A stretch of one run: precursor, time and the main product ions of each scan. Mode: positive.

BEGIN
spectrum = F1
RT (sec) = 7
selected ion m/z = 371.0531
> 195.035 / 100
> 59.063 / 77
> 268.261 / 48
> 116.969 / 42
> 232.980 / 41
> 310.999 / 33
> 293.010 / 30
> 129.055 / 29
> 251.003 / 28
> 329.018 / 27
END

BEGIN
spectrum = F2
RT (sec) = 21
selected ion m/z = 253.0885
> 195.027 / 100
> 116.963 / 68
> 59.060 / 36
> 134.972 / 6
> 114.947 / 3
> 88.934 / 3
> 152.983 / 2
> 236.162 / 2
END

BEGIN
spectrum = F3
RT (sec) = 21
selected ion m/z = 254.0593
> 156.005 / 100
> 108.040 / 52
> 92.046 / 45
> 160.080 / 21
> 188.074 / 20
> 147.072 / 20
> 93.054 / 13
> 65.038 / 13
> 99.052 / 10
> 146.065 / 8
END

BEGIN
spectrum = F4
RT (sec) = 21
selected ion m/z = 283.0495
> 177.043 / 100
> 71.039 / 65
> 114.962 / 64
> 171.027 / 37
> 88.064 / 31
> 227.086 / 12
> 265.036 / 10
> 88.077 / 7
> 96.952 / 6
> 151.073 / 6
END

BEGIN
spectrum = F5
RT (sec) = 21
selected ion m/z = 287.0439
> 179.041 / 100
> 270.054 / 48
> 71.038 / 31
> 181.039 / 30
> 73.034 / 27
> 88.063 / 17
> 90.063 / 16
> 156.010 / 16
> 114.066 / 9
> 144.960 / 5
END

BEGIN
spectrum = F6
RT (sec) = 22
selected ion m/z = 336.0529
> 177.043 / 100
> 298.027 / 78
> 276.041 / 73
> 71.039 / 16
> 88.065 / 13
> 283.043 / 10
> 201.988 / 9
> 230.043 / 8
> 300.008 / 7
> 302.105 / 5
END

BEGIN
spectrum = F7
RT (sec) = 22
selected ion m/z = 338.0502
> 179.041 / 100
> 177.045 / 77
> 88.065 / 28
> 278.027 / 23
> 71.038 / 20
> 144.103 / 18
> 285.040 / 15
> 114.892 / 12
> 220.029 / 11
> 300.026 / 10
END

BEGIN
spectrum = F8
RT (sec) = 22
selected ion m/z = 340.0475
> 180.037 / 100
> 244.002 / 72
> 286.769 / 41
> 112.893 / 29
> 323.100 / 28
> 279.109 / 27
> 176.068 / 22
> 179.039 / 11
> 176.014 / 10
> 299.022 / 9
END

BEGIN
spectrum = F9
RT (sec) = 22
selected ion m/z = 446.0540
> 329.971 / 100
> 112.896 / 56
> 371.983 / 54
> 314.003 / 49
> 114.897 / 16
> 260.761 / 16
> 286.763 / 9
> 233.938 / 9
> 329.863 / 7
> 329.997 / 7
END

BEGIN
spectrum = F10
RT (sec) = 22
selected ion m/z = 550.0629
> 112.896 / 100
> 356.009 / 69
> 451.804 / 59
> 292.884 / 56
> 373.979 / 52
> 114.891 / 50
> 489.899 / 41
> 276.904 / 39
> 294.872 / 38
> 270.835 / 36
END

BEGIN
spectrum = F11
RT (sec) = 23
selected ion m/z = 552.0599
> 371.979 / 100
> 329.968 / 57
> 313.996 / 25
> 112.896 / 20
> 469.757 / 11
> 411.960 / 11
> 114.893 / 11
> 387.973 / 10
> 294.877 / 10
> 469.928 / 9
END

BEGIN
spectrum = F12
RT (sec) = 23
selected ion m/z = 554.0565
> 329.972 / 100
> 373.979 / 83
> 356.004 / 50
> 112.896 / 43
> 313.997 / 40
> 331.969 / 37
> 371.981 / 33
> 114.894 / 32
> 389.930 / 29
> 405.899 / 21
END

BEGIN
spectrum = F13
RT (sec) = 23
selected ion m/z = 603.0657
> 308.849 / 100
> 112.896 / 95
> 504.800 / 82
> 114.893 / 55
> 292.874 / 54
> 136.941 / 45
> 272.823 / 40
> 234.914 / 39
> 520.640 / 38
> 294.878 / 32
END

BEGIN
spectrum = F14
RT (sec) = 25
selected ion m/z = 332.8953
> 136.941 / 100
> 234.917 / 72
> 332.894 / 17
END

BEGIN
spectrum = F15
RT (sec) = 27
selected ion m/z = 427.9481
> 329.970 / 100
> 427.947 / 20
> 368.003 / 13
> 233.938 / 4
END

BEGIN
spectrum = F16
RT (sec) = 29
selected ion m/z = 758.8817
> 480.924 / 100
> 496.893 / 75
> 218.945 / 58
> 660.814 / 57
> 300.948 / 51
> 316.917 / 47
> 578.890 / 44
> 660.924 / 36
> 184.081 / 32
> 714.834 / 30
END

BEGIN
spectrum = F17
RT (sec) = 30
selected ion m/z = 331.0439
> 331.047 / 100
> 270.948 / 47
> 287.056 / 32
> 225.057 / 20
> 269.044 / 20
> 207.042 / 12
> 251.033 / 10
> 181.065 / 6
> 232.990 / 4
> 136.941 / 4
END

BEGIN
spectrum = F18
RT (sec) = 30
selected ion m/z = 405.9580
> 346.020 / 100
> 405.957 / 60
> 389.183 / 17
> 302.032 / 14
> 210.087 / 10
> 388.189 / 7
> 284.022 / 6
> 242.012 / 5
> 121.065 / 5
> 105.070 / 5
END

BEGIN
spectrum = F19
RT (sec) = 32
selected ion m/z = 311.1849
> 311.184 / 100
> 209.118 / 57
> 212.161 / 37
> 251.171 / 35
> 294.247 / 34
> 237.110 / 30
> 114.890 / 24
> 194.157 / 23
> 294.207 / 23
> 293.207 / 21
END

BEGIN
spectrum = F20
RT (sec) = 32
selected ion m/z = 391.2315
> 331.045 / 100
> 287.055 / 21
> 269.043 / 16
> 225.054 / 15
> 207.043 / 8
> 391.235 / 7
> 374.242 / 7
> 251.034 / 6
> 181.065 / 5
> 243.063 / 3
END

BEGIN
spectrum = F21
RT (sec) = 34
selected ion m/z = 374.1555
> 374.156 / 100
> 176.082 / 46
> 148.051 / 22
> 148.086 / 5
> 177.084 / 2
> 78.035 / 2
> 133.077 / 1
> 239.113 / 1
> 178.086 / 1
END

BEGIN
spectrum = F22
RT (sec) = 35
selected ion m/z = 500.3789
> 500.376 / 100
> 483.354 / 61
> 175.132 / 11
> 117.091 / 10
> 447.347 / 8
> 59.051 / 7
> 233.176 / 7
> 291.225 / 4
> 429.332 / 4
> 411.326 / 3
END

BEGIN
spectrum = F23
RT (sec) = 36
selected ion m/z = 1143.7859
> 393.285 / 100
> 768.534 / 75
> 376.259 / 57
> 751.508 / 31
> 1143.790 / 15
END

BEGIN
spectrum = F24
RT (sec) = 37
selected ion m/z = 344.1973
> 327.077 / 100
> 286.147 / 37
> 59.062 / 31
> 344.198 / 28
> 201.052 / 11
> 250.997 / 11
> 215.030 / 10
> 309.232 / 10
> 327.011 / 9
> 85.027 / 8
END

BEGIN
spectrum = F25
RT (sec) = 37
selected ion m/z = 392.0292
> 332.046 / 100
> 376.262 / 53
> 331.036 / 49
> 288.059 / 25
> 270.057 / 17
> 350.054 / 12
> 226.056 / 10
> 333.052 / 9
> 332.074 / 9
> 375.241 / 8
END

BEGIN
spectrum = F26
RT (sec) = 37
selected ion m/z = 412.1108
> 412.109 / 100
> 359.284 / 11
> 293.007 / 9
> 357.275 / 9
> 358.278 / 8
> 395.256 / 4
> 395.310 / 4
> 353.034 / 4
> 232.976 / 3
> 395.283 / 3
END

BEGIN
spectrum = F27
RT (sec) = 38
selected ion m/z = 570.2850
> 195.036 / 100
> 570.285 / 88
> 116.968 / 11
> 376.165 / 4
> 134.979 / 3
END

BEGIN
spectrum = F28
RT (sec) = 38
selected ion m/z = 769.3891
> 376.259 / 100
> 377.263 / 94
> 393.286 / 52
> 394.289 / 50
> 752.509 / 17
> 398.240 / 11
END

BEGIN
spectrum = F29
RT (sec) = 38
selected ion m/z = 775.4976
> 775.494 / 100
> 399.245 / 78
> 398.240 / 45
> 400.248 / 45
> 376.257 / 7
> 377.259 / 5
> 375.159 / 2
> 377.277 / 2
END

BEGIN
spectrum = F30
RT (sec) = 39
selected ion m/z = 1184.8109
> 434.312 / 100
> 809.559 / 27
> 1184.809 / 11
END

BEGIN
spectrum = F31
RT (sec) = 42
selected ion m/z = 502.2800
> 502.280 / 100
> 88.077 / 20
> 415.207 / 15
> 119.085 / 6
> 449.357 / 4
> 431.349 / 4
> 467.380 / 2
> 135.079 / 2
> 405.964 / 2
> 444.189 / 2
END

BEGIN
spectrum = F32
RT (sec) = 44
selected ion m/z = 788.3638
> 374.156 / 100
> 373.158 / 19
> 372.157 / 13
> 788.355 / 5
> 176.082 / 5
> 398.240 / 4
> 414.205 / 3
END

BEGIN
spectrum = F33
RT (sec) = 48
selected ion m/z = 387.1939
> 387.194 / 100
> 331.131 / 94
> 175.016 / 36
> 370.186 / 31
> 314.125 / 21
> 275.066 / 10
> 313.120 / 7
> 231.079 / 6
> 83.051 / 3
> 227.046 / 3
END

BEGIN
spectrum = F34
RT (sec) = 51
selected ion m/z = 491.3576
> 491.361 / 100
> 392.254 / 56
> 308.197 / 21
> 374.243 / 14
> 473.360 / 7
> 195.035 / 5
> 455.346 / 4
> 100.113 / 4
> 431.017 / 3
> 368.987 / 2
END

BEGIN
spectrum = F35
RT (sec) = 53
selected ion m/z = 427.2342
> 427.235 / 100
> 59.063 / 33
> 410.215 / 4
> 323.035 / 3
> 391.339 / 3
> 232.990 / 3
> 392.286 / 2
> 374.267 / 2
> 363.344 / 2
> 331.052 / 1
END

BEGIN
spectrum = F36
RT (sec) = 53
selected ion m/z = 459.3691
> 388.339 / 100
> 406.340 / 47
> 263.235 / 34
> 398.981 / 34
> 378.355 / 25
> 338.965 / 23
> 442.375 / 18
> 441.363 / 18
> 370.315 / 16
> 100.079 / 8
END

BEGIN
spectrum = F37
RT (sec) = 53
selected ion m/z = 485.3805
> 450.362 / 100
> 396.342 / 91
> 432.363 / 88
> 414.345 / 70
> 404.353 / 57
> 390.346 / 42
> 431.363 / 41
> 468.359 / 40
> 305.265 / 37
> 291.236 / 27
END

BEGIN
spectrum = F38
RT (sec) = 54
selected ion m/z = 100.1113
> 55.058 / 100
> 83.088 / 75
> 100.114 / 55
> 53.041 / 2
END

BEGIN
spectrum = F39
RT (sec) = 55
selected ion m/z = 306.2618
> 306.258 / 100
> 73.067 / 40
> 145.123 / 29
> 289.240 / 28
> 289.172 / 13
> 217.182 / 10
> 253.198 / 8
> 113.066 / 8
> 55.060 / 8
> 219.173 / 7
END

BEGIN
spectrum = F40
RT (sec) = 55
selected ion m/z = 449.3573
> 393.083 / 100
> 337.021 / 65
> 287.084 / 43
> 431.354 / 38
> 288.092 / 34
> 260.996 / 19
> 413.361 / 14
> 413.334 / 14
> 195.034 / 12
> 163.013 / 11
END

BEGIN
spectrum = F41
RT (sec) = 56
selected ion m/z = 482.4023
> 447.342 / 100
> 429.336 / 84
> 465.360 / 82
> 482.395 / 58
> 411.324 / 36
> 401.343 / 29
> 283.175 / 17
> 419.350 / 13
> 279.233 / 11
> 387.325 / 10
END

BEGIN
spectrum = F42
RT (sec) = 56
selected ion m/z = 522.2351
> 449.146 / 100
> 393.086 / 39
> 337.023 / 11
> 522.236 / 11
> 505.216 / 7
> 260.991 / 6
END

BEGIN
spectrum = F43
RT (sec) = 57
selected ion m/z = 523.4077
> 450.150 / 100
> 394.089 / 36
> 449.147 / 22
> 393.087 / 18
> 506.212 / 12
> 337.020 / 6
> 260.994 / 5
> 338.022 / 5
> 148.121 / 2
> 463.338 / 2
END

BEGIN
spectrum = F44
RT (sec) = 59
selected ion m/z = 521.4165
> 521.418 / 100
> 504.235 / 52
> 347.301 / 11
> 195.035 / 11
> 503.377 / 6
> 503.401 / 6
> 218.104 / 5
> 503.284 / 5
> 449.159 / 4
> 329.282 / 4
END

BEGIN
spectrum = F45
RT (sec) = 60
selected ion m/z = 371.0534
> 371.052 / 100
> 315.135 / 63
> 59.063 / 59
> 195.036 / 53
> 175.015 / 45
> 116.968 / 19
> 100.117 / 16
> 310.997 / 11
> 184.851 / 8
> 259.078 / 6
END

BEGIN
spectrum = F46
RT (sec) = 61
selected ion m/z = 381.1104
> 381.108 / 100
> 320.992 / 13
> 260.952 / 10
> 172.945 / 8
> 239.131 / 8
> 321.137 / 7
> 363.265 / 3
> 321.112 / 3
> 298.954 / 3
> 260.969 / 3
END

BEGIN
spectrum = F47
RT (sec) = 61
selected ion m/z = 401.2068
> 59.063 / 100
> 359.014 / 19
> 240.140 / 15
> 214.955 / 14
> 366.267 / 13
> 289.073 / 9
> 296.944 / 8
> 356.163 / 6
> 311.241 / 6
> 289.066 / 6
END

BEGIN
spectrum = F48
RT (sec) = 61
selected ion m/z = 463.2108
> 463.216 / 100
> 59.062 / 17
> 376.264 / 8
> 403.148 / 6
> 427.324 / 5
> 376.247 / 4
> 59.072 / 3
> 195.043 / 2
> 88.075 / 2
> 376.281 / 1
END

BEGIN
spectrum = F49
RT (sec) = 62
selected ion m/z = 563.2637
> 563.269 / 100
> 503.296 / 19
> 59.061 / 11
> 527.302 / 6
> 521.334 / 5
> 518.969 / 5
> 317.176 / 5
> 503.322 / 4
> 195.039 / 4
> 399.029 / 4
END

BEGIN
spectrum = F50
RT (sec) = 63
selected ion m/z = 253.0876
> 195.036 / 100
> 116.968 / 58
> 59.063 / 36
> 253.087 / 14
> 134.979 / 6
> 147.119 / 3
> 88.939 / 3
> 114.952 / 2
END

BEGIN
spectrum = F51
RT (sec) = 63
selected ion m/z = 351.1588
> 277.085 / 100
> 193.063 / 33
> 259.084 / 17
> 203.086 / 13
> 233.063 / 10
> 231.072 / 10
> 133.027 / 10
> 351.156 / 10
> 247.076 / 8
> 244.925 / 8
END

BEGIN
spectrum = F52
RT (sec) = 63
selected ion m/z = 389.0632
> 195.036 / 100
> 116.969 / 32
> 371.056 / 21
> 389.067 / 7
> 134.975 / 4
> 372.200 / 4
> 152.993 / 2
END

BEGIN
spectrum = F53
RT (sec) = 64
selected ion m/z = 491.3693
> 491.370 / 100
> 473.362 / 35
> 387.271 / 23
> 432.213 / 20
> 431.354 / 20
> 437.326 / 16
> 195.043 / 15
> 403.363 / 14
> 386.989 / 11
> 385.348 / 11
END

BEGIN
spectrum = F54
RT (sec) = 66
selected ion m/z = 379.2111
> 362.303 / 100
> 73.067 / 91
> 214.951 / 88
> 145.121 / 76
> 146.126 / 62
> 258.956 / 51
> 290.246 / 45
> 218.185 / 38
> 280.098 / 34
> 256.984 / 33
END

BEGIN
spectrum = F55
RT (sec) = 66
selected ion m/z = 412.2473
> 100.112 / 100
> 232.984 / 83
> 412.253 / 52
> 352.037 / 25
> 218.023 / 25
> 292.992 / 18
> 83.089 / 16
> 149.023 / 15
> 293.007 / 13
> 217.017 / 12
END

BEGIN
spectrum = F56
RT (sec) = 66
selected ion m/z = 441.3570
> 387.320 / 100
> 441.351 / 82
> 405.354 / 48
> 424.255 / 35
> 260.957 / 33
> 377.337 / 30
> 424.336 / 28
> 405.320 / 28
> 381.002 / 27
> 364.186 / 26
END

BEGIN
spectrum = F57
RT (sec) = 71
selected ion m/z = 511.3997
> 390.974 / 100
> 476.380 / 80
> 494.395 / 47
> 232.987 / 32
> 430.369 / 31
> 458.353 / 27
> 458.374 / 22
> 405.362 / 19
> 59.064 / 17
> 493.277 / 16
END

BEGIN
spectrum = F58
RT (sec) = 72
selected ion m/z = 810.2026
> 616.175 / 100
> 810.200 / 67
> 793.538 / 4
> 616.226 / 4
> 557.138 / 2
> 793.563 / 2
END

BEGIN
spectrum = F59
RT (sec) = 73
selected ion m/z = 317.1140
> 317.116 / 100
> 256.965 / 37
> 300.263 / 15
> 196.922 / 11
> 282.255 / 8
> 198.982 / 6
> 196.956 / 6
> 282.241 / 5
> 98.977 / 4
> 67.057 / 4
END

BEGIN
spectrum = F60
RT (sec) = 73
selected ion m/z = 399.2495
> 399.245 / 100
> 338.967 / 63
> 256.962 / 27
> 299.157 / 25
> 199.076 / 20
> 381.327 / 8
> 59.064 / 7
> 317.114 / 6
> 296.309 / 6
> 274.974 / 6
END

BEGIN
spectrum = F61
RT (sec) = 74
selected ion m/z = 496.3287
> 496.326 / 100
> 184.074 / 19
> 302.144 / 8
> 104.107 / 8
> 186.076 / 6
> 461.353 / 6
> 479.342 / 6
> 217.022 / 6
> 433.373 / 5
> 478.304 / 5
END

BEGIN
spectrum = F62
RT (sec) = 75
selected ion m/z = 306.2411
> 219.173 / 100
> 306.243 / 17
> 203.144 / 15
> 113.060 / 5
> 88.077 / 2
END

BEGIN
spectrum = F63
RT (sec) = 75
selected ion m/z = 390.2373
> 390.237 / 100
> 195.035 / 44
> 196.041 / 40
> 306.176 / 33
> 116.969 / 25
> 372.052 / 18
> 355.294 / 8
> 117.970 / 6
> 57.076 / 5
> 329.971 / 5
END

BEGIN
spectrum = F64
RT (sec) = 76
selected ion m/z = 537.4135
> 537.410 / 100
> 519.405 / 68
> 520.401 / 47
> 502.386 / 38
> 483.371 / 28
> 477.273 / 28
> 466.361 / 25
> 501.377 / 22
> 484.404 / 20
> 502.417 / 19
END

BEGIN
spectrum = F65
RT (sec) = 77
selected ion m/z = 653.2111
> 653.215 / 100
> 59.062 / 10
> 314.983 / 7
> 59.068 / 3
> 636.480 / 3
> 617.251 / 3
> 417.184 / 2
END

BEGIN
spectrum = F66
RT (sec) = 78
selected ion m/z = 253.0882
> 195.036 / 100
> 116.968 / 58
> 59.063 / 32
> 253.090 / 10
> 134.978 / 5
> 88.937 / 3
> 114.952 / 2
END

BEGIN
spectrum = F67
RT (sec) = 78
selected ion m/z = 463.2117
> 463.205 / 100
> 446.335 / 71
> 376.265 / 47
> 233.173 / 42
> 59.065 / 37
> 445.356 / 26
> 427.322 / 19
> 195.044 / 17
> 341.002 / 17
> 108.101 / 13
END

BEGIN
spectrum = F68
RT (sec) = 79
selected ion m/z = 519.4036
> 519.403 / 100
> 484.310 / 54
> 256.963 / 24
> 415.302 / 21
> 458.975 / 17
> 290.132 / 10
> 501.401 / 9
> 465.373 / 9
> 195.037 / 8
> 389.334 / 6
END

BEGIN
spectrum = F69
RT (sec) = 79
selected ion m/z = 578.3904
> 520.339 / 100
> 184.073 / 22
> 578.392 / 11
> 502.327 / 6
> 104.108 / 3
END

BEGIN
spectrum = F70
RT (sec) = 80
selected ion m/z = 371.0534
> 371.056 / 100
> 195.036 / 60
> 159.023 / 31
> 310.994 / 31
> 116.968 / 30
> 59.063 / 30
> 268.261 / 15
> 134.978 / 14
> 215.082 / 12
> 133.100 / 4
END

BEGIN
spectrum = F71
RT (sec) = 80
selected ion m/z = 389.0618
> 195.036 / 100
> 116.968 / 33
> 371.055 / 21
> 389.062 / 8
> 134.979 / 4
> 329.008 / 2
END

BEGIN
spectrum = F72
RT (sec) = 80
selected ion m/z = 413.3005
> 293.004 / 100
> 232.981 / 72
> 250.992 / 20
> 395.293 / 15
> 378.310 / 14
> 360.300 / 12
> 353.036 / 11
> 311.011 / 10
> 353.059 / 9
> 148.890 / 8
END

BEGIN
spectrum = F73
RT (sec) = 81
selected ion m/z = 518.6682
> 501.305 / 100
> 500.376 / 41
> 483.329 / 40
> 501.335 / 36
> 483.289 / 36
> 184.076 / 32
> 500.323 / 27
> 483.310 / 27
> 482.354 / 27
> 135.044 / 24
END

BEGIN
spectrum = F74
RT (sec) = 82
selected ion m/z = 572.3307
> 572.333 / 100
> 184.073 / 48
> 239.168 / 7
> 179.139 / 6
> 295.228 / 5
> 555.425 / 5
> 59.062 / 3
> 537.401 / 3
> 125.001 / 2
> 519.416 / 2
END

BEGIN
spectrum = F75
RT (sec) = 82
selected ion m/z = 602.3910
> 544.340 / 100
> 184.074 / 12
> 602.386 / 7
> 526.329 / 6
> 104.108 / 4
END

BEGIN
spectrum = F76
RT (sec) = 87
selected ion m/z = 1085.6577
> 1085.656 / 100
> 542.321 / 28
> 566.321 / 20
> 1067.359 / 15
> 104.112 / 5
> 518.333 / 5
> 561.297 / 5
> 544.330 / 4
> 1049.590 / 4
> 961.422 / 3
END

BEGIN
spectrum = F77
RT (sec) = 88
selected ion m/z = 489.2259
> 489.233 / 100
> 59.064 / 34
> 472.341 / 18
> 195.040 / 18
> 237.084 / 8
> 429.001 / 7
> 368.980 / 6
> 237.099 / 6
> 471.346 / 5
> 306.253 / 4
END

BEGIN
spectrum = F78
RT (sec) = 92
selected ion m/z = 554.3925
> 496.339 / 100
> 184.074 / 49
> 554.396 / 17
> 519.400 / 12
> 537.413 / 6
> 501.389 / 4
> 478.321 / 2
END

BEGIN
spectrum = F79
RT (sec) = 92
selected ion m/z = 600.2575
> 600.260 / 100
> 518.323 / 20
> 59.063 / 16
> 583.449 / 14
> 459.253 / 8
> 565.454 / 6
> 547.447 / 5
> 479.184 / 4
> 313.267 / 4
> 415.250 / 4
END

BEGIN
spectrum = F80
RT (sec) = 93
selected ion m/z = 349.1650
> 349.166 / 100
> 307.974 / 48
> 267.158 / 21
> 286.889 / 5
> 59.061 / 2
END

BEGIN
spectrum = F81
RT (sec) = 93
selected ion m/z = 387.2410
> 267.163 / 100
> 327.190 / 35
> 285.178 / 16
> 193.020 / 7
> 195.034 / 7
> 303.178 / 5
> 352.337 / 3
> 345.197 / 3
> 193.050 / 3
> 98.980 / 3
END

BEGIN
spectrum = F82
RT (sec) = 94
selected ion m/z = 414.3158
> 397.298 / 100
> 271.154 / 85
> 121.065 / 12
> 232.982 / 10
> 165.090 / 10
> 133.083 / 8
> 89.059 / 7
> 233.984 / 6
> 293.998 / 6
> 291.229 / 5
END

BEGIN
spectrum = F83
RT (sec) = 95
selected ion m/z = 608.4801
> 608.483 / 100
> 591.475 / 96
> 573.441 / 81
> 555.436 / 49
> 573.472 / 48
> 555.459 / 25
> 591.313 / 18
> 545.450 / 17
> 550.350 / 16
> 549.227 / 16
END

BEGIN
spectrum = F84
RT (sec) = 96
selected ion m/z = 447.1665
> 195.036 / 100
> 253.090 / 56
> 267.166 / 43
> 327.183 / 28
> 389.070 / 16
> 371.047 / 14
> 371.073 / 12
> 116.969 / 11
> 285.181 / 11
> 59.063 / 11
END

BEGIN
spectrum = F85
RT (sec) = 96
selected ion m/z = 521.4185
> 521.418 / 100
> 184.072 / 41
> 503.408 / 24
> 503.331 / 17
> 104.108 / 12
> 185.076 / 12
> 485.395 / 9
> 462.260 / 7
> 519.664 / 5
> 391.354 / 5
END

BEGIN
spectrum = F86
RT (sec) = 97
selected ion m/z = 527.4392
> 527.439 / 100
> 59.063 / 25
> 328.205 / 6
> 327.203 / 5
> 510.401 / 3
> 239.165 / 2
> 484.244 / 2
> 195.029 / 2
> 184.081 / 2
> 467.217 / 1
END

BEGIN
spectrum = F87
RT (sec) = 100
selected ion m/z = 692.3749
> 498.345 / 100
> 497.344 / 40
> 692.376 / 29
> 632.260 / 21
> 496.340 / 12
> 518.323 / 11
> 184.073 / 11
> 589.175 / 5
> 529.166 / 5
> 480.330 / 5
END

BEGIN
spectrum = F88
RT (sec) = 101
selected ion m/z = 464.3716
> 447.346 / 100
> 223.170 / 75
> 464.369 / 62
> 411.327 / 49
> 429.339 / 49
> 401.344 / 38
> 205.158 / 28
> 393.314 / 22
> 163.150 / 17
> 187.148 / 12
END

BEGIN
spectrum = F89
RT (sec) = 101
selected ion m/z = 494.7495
> 477.378 / 100
> 476.372 / 80
> 435.155 / 70
> 184.070 / 62
> 435.174 / 51
> 239.006 / 38
> 278.239 / 31
> 413.331 / 25
> 375.170 / 24
> 121.101 / 20
END

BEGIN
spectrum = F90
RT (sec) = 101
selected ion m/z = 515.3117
> 515.315 / 100
> 104.109 / 11
> 478.330 / 10
> 485.778 / 6
> 184.073 / 6
> 313.272 / 5
> 162.947 / 4
> 462.405 / 3
> 163.011 / 3
> 478.304 / 3
END

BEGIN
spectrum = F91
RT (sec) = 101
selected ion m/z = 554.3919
> 496.339 / 100
> 184.074 / 15
> 554.392 / 11
> 478.329 / 9
> 104.107 / 4
END

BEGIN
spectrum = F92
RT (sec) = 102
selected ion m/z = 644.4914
> 644.487 / 100
> 437.203 / 25
> 627.463 / 14
> 627.434 / 7
> 177.110 / 7
> 540.297 / 6
> 497.347 / 4
> 584.290 / 4
> 89.058 / 4
> 133.084 / 3
END

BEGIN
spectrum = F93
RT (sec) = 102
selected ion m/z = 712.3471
> 518.320 / 100
> 459.253 / 23
> 712.348 / 10
END

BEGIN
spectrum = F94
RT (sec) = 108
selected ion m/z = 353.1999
> 293.179 / 100
> 232.983 / 31
> 293.005 / 25
> 311.189 / 11
> 148.889 / 8
> 146.874 / 6
> 250.993 / 5
> 294.182 / 4
> 311.015 / 3
> 195.035 / 2
END

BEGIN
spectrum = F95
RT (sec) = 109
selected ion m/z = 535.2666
> 535.273 / 100
> 59.063 / 18
> 518.397 / 6
> 414.953 / 5
> 255.160 / 4
> 195.038 / 3
> 256.965 / 3
> 475.209 / 3
> 500.377 / 3
> 482.375 / 2
END

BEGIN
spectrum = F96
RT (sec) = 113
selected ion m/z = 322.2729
> 322.271 / 100
> 305.242 / 66
> 262.974 / 23
> 163.115 / 10
> 287.228 / 10
> 145.104 / 7
> 262.991 / 3
> 257.148 / 3
> 199.984 / 3
> 97.992 / 2
END

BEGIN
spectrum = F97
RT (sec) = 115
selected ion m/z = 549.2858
> 549.286 / 100
> 59.064 / 14
> 435.173 / 4
> 489.244 / 4
> 184.071 / 4
> 490.244 / 3
> 185.077 / 3
> 195.036 / 1
> 355.266 / 1
> 427.012 / 1
END

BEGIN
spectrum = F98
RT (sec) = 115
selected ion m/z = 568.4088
> 510.355 / 100
> 184.074 / 35
> 568.409 / 20
> 492.338 / 4
> 533.456 / 2
> 100.114 / 2
END

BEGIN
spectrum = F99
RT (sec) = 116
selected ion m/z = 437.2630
> 319.195 / 100
> 59.063 / 17
> 377.150 / 11
> 377.244 / 11
> 337.216 / 6
> 379.226 / 6
> 256.971 / 5
> 378.232 / 4
> 377.260 / 4
> 229.001 / 3
END

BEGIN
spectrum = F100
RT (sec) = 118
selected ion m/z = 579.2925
> 579.294 / 100
> 355.216 / 30
> 59.063 / 21
> 385.299 / 9
> 519.217 / 8
> 465.185 / 7
> 519.248 / 6
> 239.003 / 5
> 217.018 / 5
> 298.274 / 4
END

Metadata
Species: Homo sapiens
Material: blood plasma
Method: QTOF positive mode
Clinical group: treatment-resistant depression
Time: about 3 weeks, before tenth ECT
Treatment: electroconvulsive therapy
Data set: Metabolomics Workbench ST000775 - GNPS - Michigan Biomarkers for Refractory Depression (Bluebird) metabolomics pilot study
MassIVE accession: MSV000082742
